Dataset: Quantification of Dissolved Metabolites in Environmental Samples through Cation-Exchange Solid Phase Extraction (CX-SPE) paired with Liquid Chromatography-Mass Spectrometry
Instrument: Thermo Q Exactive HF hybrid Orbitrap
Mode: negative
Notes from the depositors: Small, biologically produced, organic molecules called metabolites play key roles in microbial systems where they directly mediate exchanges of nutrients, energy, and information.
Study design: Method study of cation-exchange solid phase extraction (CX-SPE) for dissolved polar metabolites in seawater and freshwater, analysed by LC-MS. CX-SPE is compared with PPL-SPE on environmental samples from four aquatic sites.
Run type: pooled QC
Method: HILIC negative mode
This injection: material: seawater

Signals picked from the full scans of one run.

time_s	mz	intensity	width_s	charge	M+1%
348	151.051	5.2e4	22	-	-
348	146.046	5.0e4	19	-	-
348	172.070	5.0e4	18	-	-
348	189.089	5.0e4	15	-	-
348	241.085	5.0e4	22	-	-
348	218.105	4.7e4	18	-	-
348	95.060	4.6e4	57	-	-
348	205.073	4.6e4	21	-	-
348	176.094	4.5e4	26	-	-
348	149.054	4.0e4	11	-	-
348	178.062	3.5e4	22	-	-
348	116.959	3.5e4	49	-	-
349	115.029	7.2e4	14	-	-
349	176.082	6.0e4	23	-	-
349	88.039	5.5e4	28	-	-
350	185.083	1.2e5	19	-	-
350	123.901	1.1e5	32	-	-
350	121.059	5.2e4	40	-	-
350	136.948	4.0e4	31	-	-
350	172.051	3.9e4	26	-	-
350	94.997	3.7e4	8	-	-
351	138.067	2.6e5	11	-	-
351	198.078	2.1e5	19	-	-
351	135.067	2.0e5	17	-	-
351	67.029	1.7e5	11	-	-
351	161.083	1.6e5	11	-	-
351	69.008	1.4e5	7	-	-
351	164.082	1.0e5	18	-	-
351	155.035	7.5e4	17	-	-
351	227.105	6.9e4	20	-	-
351	134.046	6.6e4	31	-	-
351	230.105	6.1e4	24	-	-
351	83.043	4.3e4	8	-	-
351	132.039	3.9e4	8	-	-
351	122.054	3.6e4	13	-	-
351	148.070	3.6e4	19	-	-
351	134.054	3.5e4	23	-	-
352	378.146	7.6e4	7	-	-
352	127.076	4.7e4	86	-	-
352	208.043	4.1e4	41	-	-
